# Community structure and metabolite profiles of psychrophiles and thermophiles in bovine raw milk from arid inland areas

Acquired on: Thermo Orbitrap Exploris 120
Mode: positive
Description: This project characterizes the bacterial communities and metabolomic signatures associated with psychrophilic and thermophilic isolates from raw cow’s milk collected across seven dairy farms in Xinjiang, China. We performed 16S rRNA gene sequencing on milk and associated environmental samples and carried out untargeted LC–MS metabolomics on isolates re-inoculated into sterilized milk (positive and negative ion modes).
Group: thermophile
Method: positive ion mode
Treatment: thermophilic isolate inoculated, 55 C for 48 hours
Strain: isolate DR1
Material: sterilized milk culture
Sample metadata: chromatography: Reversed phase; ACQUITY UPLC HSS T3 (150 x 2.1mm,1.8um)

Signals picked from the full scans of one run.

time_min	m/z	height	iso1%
5.82	887.5674	5.5e4	-
5.83	347.1711	1.6e5	-
5.83	369.1529	8.4e4	-
5.83	657.2741	8.3e4	-
5.83	632.4352	6.9e4	-
5.83	526.6872	6.6e4	-
5.83	259.1543	6.8e4	-
5.83	425.2158	6.0e4	-
5.84	398.3272	6.8e4	-
5.85	209.1541	1.6e5	-
5.85	242.2849	1.4e5	-
5.85	261.1814	7.2e4	-
5.85	279.2853	6.0e4	-
5.85	617.4363	5.5e4	-
5.85	554.2742	1.1e5	36
5.85	617.7597	8.3e4	-
5.85	457.4014	6.9e4	-
5.86	281.1391	4.3e5	16
5.86	397.2021	2.8e5	-
5.86	135.0804	2.2e5	-
5.86	446.2550	1.3e5	-
5.86	236.5687	1.3e5	-
5.86	112.5200	1.1e5	-
5.86	483.2505	8.5e4	-
5.86	299.1497	8.0e4	-
5.86	430.3536	7.4e4	-
5.86	846.4446	5.5e5	65
5.86	867.3735	2.9e5	51
5.86	295.1184	2.6e5	-
5.86	458.2550	2.3e5	28
5.86	473.2657	2.2e5	32
5.86	119.0836	1.9e5	-
5.86	257.0824	1.4e5	-
5.86	255.5830	1.3e5	-
5.86	476.2657	1.1e5	-
5.86	256.5831	1.0e5	-
5.86	372.3484	7.9e4	-
5.86	488.3018	7.0e4	-
5.86	359.2417	6.0e4	-
5.86	277.0967	5.9e4	-
5.86	517.1381	5.8e4	-
5.86	145.9859	5.4e4	-
5.87	119.0857	4.7e5	17
5.87	135.0808	2.4e5	-
5.87	515.2766	1.5e5	-
5.87	672.4292	9.5e4	-
5.87	306.2436	9.1e4	-
5.87	502.2813	9.1e4	-
5.87	165.0762	8.6e4	-
5.87	700.4977	7.6e4	-
5.87	603.0848	6.9e4	97
5.87	298.3113	6.7e4	-
5.87	295.2276	2.5e5	-
5.87	346.2364	1.3e5	-
5.87	749.4252	1.1e5	-
5.87	414.4318	9.4e4	-
5.87	745.5506	8.1e4	-
5.87	597.9011	6.7e4	-
5.87	309.2067	6.3e4	-
5.87	236.0697	6.1e4	-
5.87	377.7040	6.1e4	-
5.87	518.1370	5.5e4	-
5.88	766.5234	3.7e5	40
5.88	300.3271	1.3e5	-
5.88	523.3651	1.1e5	45
5.88	426.4321	9.9e4	-
5.88	110.0086	9.8e4	-
5.88	195.1385	9.2e4	-
5.88	450.2915	9.0e4	-
5.88	525.8430	7.7e4	-
5.88	352.3202	7.2e4	-
5.88	312.3271	4.0e5	27
5.88	335.2203	3.0e5	20
5.88	439.3906	1.9e5	28
5.88	388.3799	9.0e4	-
5.88	100.0139	8.8e4	-
5.88	323.2425	8.4e4	-
5.88	765.5164	6.0e4	-
5.88	137.9879	5.8e4	-
5.88	575.8869	5.6e4	-
5.89	351.2751	6.4e4	-
5.89	423.2002	3.8e5	22
5.89	501.3528	1.6e5	53
5.89	373.2573	1.1e5	-
5.89	503.8301	8.6e4	83
5.89	605.0707	6.6e4	-
5.90	481.8166	1.6e5	46
5.90	418.2447	1.4e5	-
5.90	422.3125	1.1e5	-
5.90	412.3801	9.7e4	-
5.90	588.4092	7.4e4	-
5.90	590.3951	6.4e4	-
5.90	446.2761	5.5e4	-
5.90	479.3389	2.1e5	64
5.90	344.3533	2.1e5	37
5.90	281.2960	2.1e5	-
5.90	396.3462	7.4e4	-
5.90	331.2644	7.0e4	-
5.90	452.2786	6.0e4	-
5.90	251.2013	5.9e4	-
